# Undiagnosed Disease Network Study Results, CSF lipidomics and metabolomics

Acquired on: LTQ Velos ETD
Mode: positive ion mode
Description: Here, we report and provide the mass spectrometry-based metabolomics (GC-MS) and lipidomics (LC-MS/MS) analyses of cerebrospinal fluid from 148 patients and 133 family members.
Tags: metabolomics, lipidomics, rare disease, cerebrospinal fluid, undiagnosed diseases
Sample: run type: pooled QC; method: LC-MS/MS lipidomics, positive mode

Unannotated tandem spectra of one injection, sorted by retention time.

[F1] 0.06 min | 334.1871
moderate [5–25 %]: 109.1075, 111.1336, 113.0329, 157.0249
intense [> 25 %]: 97.1136, 101.0917, 115.1467, 148.9949, 167.1222, 169.0870, 171.0904, 299.1299, 316.3667, 317.1122

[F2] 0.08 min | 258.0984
faint [≤ 5 %]: 110.0483, 157.9341, 167.9841, 172.9292, 186.1181, 195.0840, 197.1494, 200.1177, 212.1745, 222.1393
moderate [5–25 %]: 213.1982, 223.2265, 240.2309
intense [> 25 %]: 241.1205

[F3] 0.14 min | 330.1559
faint [≤ 5 %]: 245.0596, 256.1155, 272.0610
moderate [5–25 %]: 145.1384, 169.0698, 186.1475, 186.9593, 207.1564, 253.2120, 267.1574, 284.0034, 295.1392, 312.1898
intense [> 25 %]: 313.1049

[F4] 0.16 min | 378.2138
moderate [5–25 %]: 101.0928, 111.1468, 123.1534, 141.1474, 155.1589, 157.0134, 315.3735, 318.0901, 333.1878, 336.1191
intense [> 25 %]: 115.1253, 343.3024, 360.2714, 361.1265

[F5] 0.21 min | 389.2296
moderate [5–25 %]: 247.0791, 290.9369, 304.9839, 317.1838, 327.1362, 330.3830, 331.1647, 343.3614, 353.0950, 354.1424
intense [> 25 %]: 329.0943, 345.1425, 371.2442, 372.2612

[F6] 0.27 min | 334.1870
moderate [5–25 %]: 109.1074, 111.0930, 113.0487, 115.0700, 123.0299, 149.0363, 157.1378, 169.1795, 299.1604
intense [> 25 %]: 97.0605, 101.0888, 171.1069, 316.1256, 317.1179

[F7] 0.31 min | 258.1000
faint [≤ 5 %]: 96.9237, 99.9762, 109.0971, 152.1730, 186.0255, 198.2484, 212.1248, 217.0684, 223.1478, 230.2210, 246.7936
moderate [5–25 %]: 213.1372, 240.1484
intense [> 25 %]: 241.1852

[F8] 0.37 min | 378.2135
moderate [5–25 %]: 113.1396, 115.0323, 193.2109, 248.1102, 290.2357, 318.2003, 319.7469, 342.2968
intense [> 25 %]: 99.1294, 111.1266, 334.1307, 343.2265, 360.1451, 361.1951

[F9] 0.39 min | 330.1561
faint [≤ 5 %]: 184.1583, 186.1025, 207.1740, 253.1536, 256.0834, 270.1127, 272.2411, 284.2523, 285.2726, 293.9496, 295.2423
moderate [5–25 %]: 312.3867
intense [> 25 %]: 313.2130, 330.1610

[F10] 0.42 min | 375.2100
moderate [5–25 %]: 277.1436, 287.1476, 301.1626, 313.3307, 319.1325, 329.1848, 339.2255, 340.1782, 358.9393
intense [> 25 %]: 315.0579, 317.1669, 330.9960, 357.2440, 358.1315

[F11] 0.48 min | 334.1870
moderate [5–25 %]: 99.0498, 109.0616, 123.1040, 141.1117, 149.0769, 167.0838
intense [> 25 %]: 97.1259, 101.1024, 113.1011, 115.0667, 169.0876, 171.0150, 316.0994, 317.0725

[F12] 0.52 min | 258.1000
faint [≤ 5 %]: 124.1499, 155.1974, 168.0009, 193.8329, 196.1506, 205.0290, 216.0912, 222.1409, 229.1646
moderate [5–25 %]: 212.1764, 213.2097, 223.2177, 239.9601
intense [> 25 %]: 241.0836

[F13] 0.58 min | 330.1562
moderate [5–25 %]: 123.0309, 145.0962, 169.2174, 186.0915, 207.1509, 253.1747, 255.0861, 267.2067, 271.1920, 272.2033, 284.9700, 295.2670
intense [> 25 %]: 312.0577, 313.1024

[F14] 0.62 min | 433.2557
moderate [5–25 %]: 211.0656, 275.1276, 289.3555, 345.1044, 389.0768, 391.1284, 397.0985, 398.3550
intense [> 25 %]: 320.9197, 322.9351, 373.0349, 375.1909, 415.2470, 416.2155

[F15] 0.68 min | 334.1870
moderate [5–25 %]: 99.0599, 109.1419, 111.0839, 123.1351
intense [> 25 %]: 97.0663, 101.0308, 113.0846, 149.0950, 167.0746, 169.1042, 171.0960, 299.0660, 316.2119, 317.1291

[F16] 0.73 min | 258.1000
faint [≤ 5 %]: 155.0095, 156.1762, 181.2136, 195.2193, 198.2097, 199.1184, 200.0657, 212.0335, 213.1242, 222.1958, 230.1248
moderate [5–25 %]: 223.1333, 240.0545
intense [> 25 %]: 241.0859

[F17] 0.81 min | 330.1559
faint [≤ 5 %]: 294.3304
moderate [5–25 %]: 169.1906, 186.0508, 207.1711, 209.1975, 245.0134, 253.1214, 256.2705, 267.0809, 270.2849, 285.3407, 295.3012
intense [> 25 %]: 312.1295, 313.1037

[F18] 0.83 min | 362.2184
moderate [5–25 %]: 97.1320, 99.1115, 101.1283, 111.1131, 113.0879, 123.1499, 141.1184, 157.0220, 168.9935, 302.1971, 303.1332, 327.1017
intense [> 25 %]: 344.3273, 345.1675

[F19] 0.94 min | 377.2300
moderate [5–25 %]: 147.1956, 167.1324, 197.1992, 289.0995, 291.8920, 301.3201, 318.1602, 319.1047, 333.0837
intense [> 25 %]: 317.0103, 341.0383, 342.2574, 359.1497, 360.1260

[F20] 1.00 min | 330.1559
moderate [5–25 %]: 169.1180, 184.1676, 186.1197, 207.2267, 244.8728, 253.1307, 255.1245, 267.1548, 269.8012, 270.8354, 285.1048, 295.0168
intense [> 25 %]: 312.2992, 313.1148

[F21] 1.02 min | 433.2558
moderate [5–25 %]: 289.1706, 322.0395, 345.1912, 349.0396, 359.2107, 370.2937, 389.2820, 391.3661
intense [> 25 %]: 320.9926, 322.9831, 373.0938, 375.0912, 415.2628, 416.1985

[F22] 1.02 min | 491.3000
intense [> 25 %]: 109.9156, 222.0014, 309.1140, 371.1653, 435.1260

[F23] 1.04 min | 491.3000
moderate [5–25 %]: 361.2180, 371.1788, 373.0471, 403.1909, 429.1084, 432.0042, 446.9404, 455.3105
intense [> 25 %]: 431.0988, 433.0639, 435.0655, 456.1903, 473.0498, 474.1750

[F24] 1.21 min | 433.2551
moderate [5–25 %]: 127.0747, 141.1787, 289.0785, 293.1760, 329.2382, 345.2001, 397.1584
intense [> 25 %]: 320.9682, 322.9650, 373.0219, 374.9703, 389.1044, 415.1902, 416.3095

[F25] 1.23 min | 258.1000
faint [≤ 5 %]: 153.1802, 158.0675, 160.0401, 170.1015, 199.9431, 202.1984, 210.1142, 226.0202
moderate [5–25 %]: 198.1292, 199.1330, 213.1949, 223.0970
intense [> 25 %]: 240.1161, 241.1342

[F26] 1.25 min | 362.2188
moderate [5–25 %]: 99.1005, 101.0739, 109.1492, 111.1195, 113.1050, 115.1010, 123.0473, 157.1687, 285.0649, 302.2383, 319.1206, 327.2511, 344.2574
intense [> 25 %]: 345.1327

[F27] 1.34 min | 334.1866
moderate [5–25 %]: 99.0573, 123.1074, 149.1628, 157.0404, 299.0883
intense [> 25 %]: 97.0357, 101.0598, 109.0453, 113.1474, 115.0907, 169.1498, 171.1510, 316.2230, 317.1009

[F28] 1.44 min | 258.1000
faint [≤ 5 %]: 111.1103, 168.0579, 181.1716, 196.2516, 198.9641, 200.0085, 208.2146, 213.1662, 222.0776
moderate [5–25 %]: 197.9677, 212.2548, 223.0238, 240.1142
intense [> 25 %]: 241.1447

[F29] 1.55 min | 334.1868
moderate [5–25 %]: 99.0939, 109.0523, 111.1141, 123.1089, 149.0044, 257.0266
intense [> 25 %]: 97.0694, 101.1144, 113.0753, 115.0569, 171.1036, 299.1564, 316.2122, 317.1303

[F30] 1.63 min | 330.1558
moderate [5–25 %]: 169.1052, 186.1236, 207.1539, 245.1218, 253.1143, 255.1052, 267.1565, 270.1646, 270.9711, 272.2870, 284.2758, 295.1243
intense [> 25 %]: 312.0865, 313.1468

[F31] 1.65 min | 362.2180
faint [≤ 5 %]: 262.9506
moderate [5–25 %]: 99.0874, 101.1269, 113.1010, 115.0621, 157.1866, 232.2657, 277.1602, 285.1476, 303.2539, 327.1899, 343.2872, 344.2239
intense [> 25 %]: 345.2211

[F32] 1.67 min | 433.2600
moderate [5–25 %]: 211.0748, 275.1811, 289.0584, 313.1024, 335.1145, 371.1512, 389.1884, 395.1353
intense [> 25 %]: 321.0445, 323.0188, 373.1449, 375.1425, 415.1411, 416.2014

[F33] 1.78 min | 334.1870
moderate [5–25 %]: 99.1200, 109.0320, 115.0367, 123.0937, 141.1260, 149.0862, 299.2111, 316.2181
intense [> 25 %]: 97.1059, 101.0608, 113.1028, 169.1374, 171.0906, 317.1172

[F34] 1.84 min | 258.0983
faint [≤ 5 %]: 158.2051, 177.1807, 185.1232, 198.1263, 199.0931, 199.9987, 213.0230, 222.2404, 226.1286, 230.2095, 241.7581
moderate [5–25 %]: 223.2135, 240.1934
intense [> 25 %]: 241.1433

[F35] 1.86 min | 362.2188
moderate [5–25 %]: 97.0677, 99.1066, 111.0307, 113.1131, 115.1473, 123.1138, 157.1589, 215.0612, 275.0164, 285.1661, 302.1186, 327.2088
intense [> 25 %]: 344.3268, 345.1608

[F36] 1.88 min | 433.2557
moderate [5–25 %]: 275.2387, 307.0901, 387.2392, 397.0857, 399.2341
intense [> 25 %]: 320.8799, 322.9890, 329.0418, 345.1198, 373.0502, 375.1873, 389.3148, 415.1527, 416.2300

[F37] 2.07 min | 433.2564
moderate [5–25 %]: 322.9180, 345.0616, 370.0214, 372.9196, 375.1760, 389.0292, 397.0972, 424.2994, 425.3622
intense [> 25 %]: 313.1392, 320.9640, 415.1625, 416.3016, 433.2556

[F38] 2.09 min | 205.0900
moderate [5–25 %]: 109.1044, 118.9593, 120.9863, 136.9694, 145.1101, 146.9762, 161.1341, 163.9246, 188.0170
intense [> 25 %]: 149.0428, 159.1638, 163.1473, 177.1231, 187.0919

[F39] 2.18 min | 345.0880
faint [≤ 5 %]: 197.1948, 217.2174, 225.1969, 227.1730, 271.2692, 285.1800, 299.1411, 309.1612, 317.2079, 322.0370, 328.1976
moderate [5–25 %]: 327.1453, 336.3285
intense [> 25 %]: 345.0919

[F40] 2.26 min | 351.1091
moderate [5–25 %]: 218.2251, 219.1146, 304.3765, 305.2625, 308.0821, 315.1960
intense [> 25 %]: 171.1491, 210.1144, 211.1846, 293.0982, 319.2373, 331.3547, 332.3135, 333.1950

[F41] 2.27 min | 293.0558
faint [≤ 5 %]: 199.0710, 229.0115
moderate [5–25 %]: 243.0046
intense [> 25 %]: 197.0505, 215.0605, 261.0193, 275.0344

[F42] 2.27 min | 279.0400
faint [≤ 5 %]: 149.0128, 195.1841, 233.0860, 251.1915
moderate [5–25 %]: 205.0425, 228.9804, 236.1299, 242.9960
intense [> 25 %]: 183.0464, 197.0480, 201.0297, 215.0219, 246.9779, 260.9966

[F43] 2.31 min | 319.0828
moderate [5–25 %]: 94.0941, 102.0674, 163.1163, 177.1138, 193.8029, 195.2504, 241.0814, 265.8473, 268.2396, 273.1445, 293.2726
intense [> 25 %]: 110.0650, 133.0864, 272.1736

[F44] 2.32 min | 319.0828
moderate [5–25 %]: 155.1607, 177.8711, 199.8347, 287.0941, 296.1172, 296.7788
intense [> 25 %]: 89.0890, 133.0863, 177.0609, 199.1086, 221.2735, 265.2710, 301.1783, 302.1958

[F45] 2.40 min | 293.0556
faint [≤ 5 %]: 229.0845
moderate [5–25 %]: 243.0759
intense [> 25 %]: 197.0407, 215.0356, 260.9780, 274.9806

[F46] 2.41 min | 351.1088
moderate [5–25 %]: 218.2384, 255.2665, 292.9453, 304.3761, 305.3573, 308.2344, 319.0975, 331.3933
intense [> 25 %]: 171.0616, 210.2059, 211.1941, 332.2983, 333.2609, 334.2502

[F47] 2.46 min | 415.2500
faint [≤ 5 %]: 407.3225
moderate [5–25 %]: 89.0639, 265.1508, 283.1588, 353.2927, 379.1473, 397.2262
intense [> 25 %]: 133.0588, 177.1089, 221.1228, 309.1538, 327.1998, 371.2249, 406.4412

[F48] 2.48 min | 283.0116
faint [≤ 5 %]: 175.0208, 205.1543, 208.1725, 209.1464, 215.1610, 251.0215
moderate [5–25 %]: 195.1209, 221.1985, 239.2629, 265.1238
intense [> 25 %]: 89.0948, 133.0166, 177.0989

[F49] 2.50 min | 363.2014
moderate [5–25 %]: 130.0122, 131.0549, 168.1673, 170.9848, 204.0039, 207.0640
intense [> 25 %]: 193.0956, 208.0663, 215.0776, 265.1053, 266.1087

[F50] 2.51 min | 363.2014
faint [≤ 5 %]: 177.1080, 207.1317, 208.1438, 221.7770, 303.2129, 327.1916
moderate [5–25 %]: 215.1483, 265.1089, 266.0163, 281.0855, 283.1984, 345.1353, 355.2307
intense [> 25 %]: 193.0427

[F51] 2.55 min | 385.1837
faint [≤ 5 %]: 123.9443, 203.0079, 284.1201, 305.0981, 329.0182
moderate [5–25 %]: 306.1015
intense [> 25 %]: 215.0775

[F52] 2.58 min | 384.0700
faint [≤ 5 %]: 199.2132, 221.1096, 235.2624, 243.1925, 300.9971, 302.1196, 323.2513, 325.1383, 339.2118, 366.2459
moderate [5–25 %]: 123.9822, 367.1564
intense [> 25 %]: 283.0664, 305.0933

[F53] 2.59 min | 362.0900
faint [≤ 5 %]: 199.0768, 221.2440, 225.1010, 243.1259, 329.2570, 345.1363
moderate [5–25 %]: 282.0831
intense [> 25 %]: 207.0426, 265.0707, 362.0938

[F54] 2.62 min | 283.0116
faint [≤ 5 %]: 200.9239, 207.1087, 215.1549, 251.1503, 266.2944
moderate [5–25 %]: 195.2211, 221.1639, 225.1218, 237.1856, 239.1924
intense [> 25 %]: 89.0819, 133.0284, 177.0269, 265.1835

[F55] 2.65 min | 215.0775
faint [≤ 5 %]: 95.0199, 109.1161, 154.0639, 159.1980, 185.0199, 187.1974
moderate [5–25 %]: 83.1138, 97.0216, 165.0944, 183.2382, 197.0696
intense [> 25 %]: 119.0279

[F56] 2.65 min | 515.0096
intense [> 25 %]: 104.9925, 186.9960, 268.9995

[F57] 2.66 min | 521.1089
moderate [5–25 %]: 177.1111, 193.0958, 213.9897, 215.0775, 303.1212, 305.0818, 357.1479, 489.2467, 506.9720
intense [> 25 %]: 104.9925, 133.0864, 134.0899, 186.9961, 269.0006

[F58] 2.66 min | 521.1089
faint [≤ 5 %]: 269.0182, 349.2365, 357.1611, 459.3807, 461.7238, 489.2478
moderate [5–25 %]: 439.1425
intense [> 25 %]: 350.9212, 460.9794, 503.2933, 504.2549

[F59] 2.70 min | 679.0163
faint [≤ 5 %]: 351.0027
moderate [5–25 %]: 104.9924
intense [> 25 %]: 186.9960, 268.9994

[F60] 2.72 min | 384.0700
faint [≤ 5 %]: 123.9603, 367.2571
intense [> 25 %]: 283.1240, 305.1121

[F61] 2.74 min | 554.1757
faint [≤ 5 %]: 239.0435
moderate [5–25 %]: 165.0640, 196.0409, 305.0981
intense [> 25 %]: 384.0716, 412.0952

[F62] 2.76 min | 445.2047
moderate [5–25 %]: 128.9538, 133.0860, 170.1516, 190.9611, 193.0936, 196.0406, 199.1024, 253.1789, 275.1222, 305.0980, 344.2280
intense [> 25 %]: 163.9370, 203.9292, 215.0774

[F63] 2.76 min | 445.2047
moderate [5–25 %]: 281.2364, 297.1503, 313.2236, 362.1369, 385.3146, 409.2366, 413.2363, 427.2744, 428.2903, 428.9579, 436.6893, 437.3787
intense [> 25 %]: 275.1859, 363.0757

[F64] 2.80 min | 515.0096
faint [≤ 5 %]: 128.9538
intense [> 25 %]: 104.9924, 186.9959, 268.9993

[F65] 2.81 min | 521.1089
faint [≤ 5 %]: 269.0353, 357.2030, 391.1122, 407.1940, 433.0829, 439.9681, 489.3161, 502.5997
moderate [5–25 %]: 460.4561, 503.3823
intense [> 25 %]: 350.9093, 439.0137, 461.0823, 504.3175

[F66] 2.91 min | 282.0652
moderate [5–25 %]: 99.0444, 126.0550, 150.0781, 184.0968, 202.1090, 206.1116, 212.1299, 224.0208
intense [> 25 %]: 127.0393, 138.0223, 166.1234, 221.1232, 222.1290, 282.0610

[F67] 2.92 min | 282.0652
faint [≤ 5 %]: 99.1384, 127.0830, 184.1088, 185.0505, 202.1428, 206.0951, 222.1075, 249.2830, 250.1433, 264.9678
moderate [5–25 %]: 137.9982, 145.1203, 263.9752
intense [> 25 %]: 223.9897

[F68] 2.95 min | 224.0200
faint [≤ 5 %]: 84.0850, 127.0099, 140.0498, 164.0712, 176.0660
moderate [5–25 %]: 57.0563, 59.9837, 178.0089, 205.1241, 207.0869
intense [> 25 %]: 85.0232, 126.0384, 144.0966, 206.0529

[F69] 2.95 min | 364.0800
faint [≤ 5 %]: 99.0442, 114.0629, 127.0390, 185.0805, 186.0841, 282.1314
moderate [5–25 %]: 113.0599, 209.0684, 283.1354
intense [> 25 %]: 207.0633, 208.0667, 265.1053, 266.1089, 267.1104

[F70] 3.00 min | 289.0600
faint [≤ 5 %]: 221.0663, 245.0488
moderate [5–25 %]: 246.0520
intense [> 25 %]: 247.0454, 289.0562

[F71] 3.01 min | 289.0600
faint [≤ 5 %]: 231.1135, 257.1624, 272.2173
moderate [5–25 %]: 106.0586, 159.1483, 229.1386, 243.2447, 246.0895, 248.0818, 253.1587, 261.3097, 270.3016
intense [> 25 %]: 247.0728, 271.2651

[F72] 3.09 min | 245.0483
moderate [5–25 %]: 147.0690, 157.0076, 159.0040, 171.1334, 184.2083, 185.1151, 201.1358, 203.1445, 209.1844, 213.2047, 217.2024, 226.1571
intense [> 25 %]: 189.0797, 227.1026

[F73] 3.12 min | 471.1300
moderate [5–25 %]: 281.1264, 325.0025, 341.2633, 383.2004, 399.6630, 411.2949, 413.1767, 427.2650, 435.2525, 439.2381, 452.2808, 463.0520
intense [> 25 %]: 453.2793, 454.3426

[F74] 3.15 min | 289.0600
faint [≤ 5 %]: 221.0659, 245.0486
moderate [5–25 %]: 246.0520
intense [> 25 %]: 247.0455, 289.0562

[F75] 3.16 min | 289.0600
faint [≤ 5 %]: 105.9978, 157.0644, 185.1615, 191.1163, 245.0391, 270.1867
moderate [5–25 %]: 246.1087, 247.9812, 271.2418
intense [> 25 %]: 247.0222

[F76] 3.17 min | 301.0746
faint [≤ 5 %]: 213.1462, 215.1915, 231.2825, 240.2905, 241.1691, 255.2466, 265.1884, 273.1089, 284.2574
moderate [5–25 %]: 283.2276
intense [> 25 %]: 259.0582

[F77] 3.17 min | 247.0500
faint [≤ 5 %]: 197.1763
moderate [5–25 %]: 113.0310, 124.1112, 131.0286, 185.0882, 187.2285, 201.1610, 211.1376, 228.1546, 230.1989
intense [> 25 %]: 189.1053, 229.0865

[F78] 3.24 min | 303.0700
faint [≤ 5 %]: 259.0642
intense [> 25 %]: 260.0676, 261.0609, 303.0717

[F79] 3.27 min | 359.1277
moderate [5–25 %]: 228.0477, 229.0089, 270.8839, 289.1514, 291.2537, 299.1249, 301.1649, 313.1101, 327.1087
intense [> 25 %]: 283.9949, 323.1617, 324.1324, 341.1741, 342.2017

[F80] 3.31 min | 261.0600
moderate [5–25 %]: 99.1204, 149.1807, 164.9270, 183.1304, 187.0703, 201.1831, 215.2188, 219.1699, 225.1147, 242.2007, 244.1714
intense [> 25 %]: 205.0985, 229.0159, 243.1436

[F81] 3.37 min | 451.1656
faint [≤ 5 %]: 291.2500, 301.1462, 321.1847, 331.0877, 338.1458, 339.0838, 395.6866, 431.2877
moderate [5–25 %]: 319.1214, 320.1485, 432.4886
intense [> 25 %]: 387.1713, 395.0479, 433.1523

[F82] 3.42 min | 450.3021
intense [> 25 %]: 101.0599, 111.0443, 129.0551, 163.1173, 164.1237, 191.0902, 192.0964, 210.1293, 273.1546, 291.1652, 292.1711, 301.1494, 319.1601, 320.1661

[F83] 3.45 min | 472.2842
moderate [5–25 %]: 281.2095, 282.2200, 360.2352, 399.7483, 412.1151, 413.1478, 429.3282, 437.2269, 453.2031, 463.0526
intense [> 25 %]: 409.1633, 454.4487, 455.2640, 463.8530

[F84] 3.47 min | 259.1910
moderate [5–25 %]: 129.1273, 159.1188, 173.1507, 175.1387, 199.1167, 201.1602, 203.1841, 213.2033, 215.1251, 217.1073, 242.2221
intense [> 25 %]: 147.1402, 231.0979, 241.1404

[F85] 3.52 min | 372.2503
moderate [5–25 %]: 90.0623, 114.0694, 115.0422, 128.0543, 129.1185, 214.0792, 258.2292, 326.3318, 336.2439, 355.1555
intense [> 25 %]: 132.0468, 242.1087, 260.0957, 354.2530

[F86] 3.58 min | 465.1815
faint [≤ 5 %]: 331.1021, 377.0792, 407.2724, 409.8510, 447.2130
moderate [5–25 %]: 465.1849
intense [> 25 %]: 387.1687, 409.0836, 433.1211

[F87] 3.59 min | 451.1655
faint [≤ 5 %]: 319.1834, 320.1424, 321.1527, 331.0721, 338.2099, 339.1388, 377.0854, 395.6770, 432.4391, 434.1756, 442.0015
intense [> 25 %]: 387.1394, 395.0564, 433.1125

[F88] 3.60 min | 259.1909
intense [> 25 %]: 133.1006, 135.0804, 137.0962, 159.1172, 189.1272, 191.1063, 203.0624, 217.1216, 217.1590, 231.1736, 241.1596, 241.1945

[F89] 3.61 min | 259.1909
moderate [5–25 %]: 129.0961, 135.1493, 137.1689, 173.1601, 199.0647, 201.1708, 203.1740, 213.1986, 215.2132, 217.1904, 231.1932, 242.2549
intense [> 25 %]: 147.0724, 241.1754

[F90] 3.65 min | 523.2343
faint [≤ 5 %]: 415.3034, 443.7756
moderate [5–25 %]: 265.1818, 409.2697, 435.2983, 449.2820, 458.8863, 463.3618, 491.2458, 506.3384, 514.1792, 514.9594
intense [> 25 %]: 465.1805, 505.3499

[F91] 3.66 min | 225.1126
faint [≤ 5 %]: 137.1806, 193.1696
moderate [5–25 %]: 97.0600, 99.0875, 107.1326, 123.1143, 125.1003, 165.1308, 179.1828, 189.2038
intense [> 25 %]: 54.9750, 81.0678, 153.0797, 207.2244
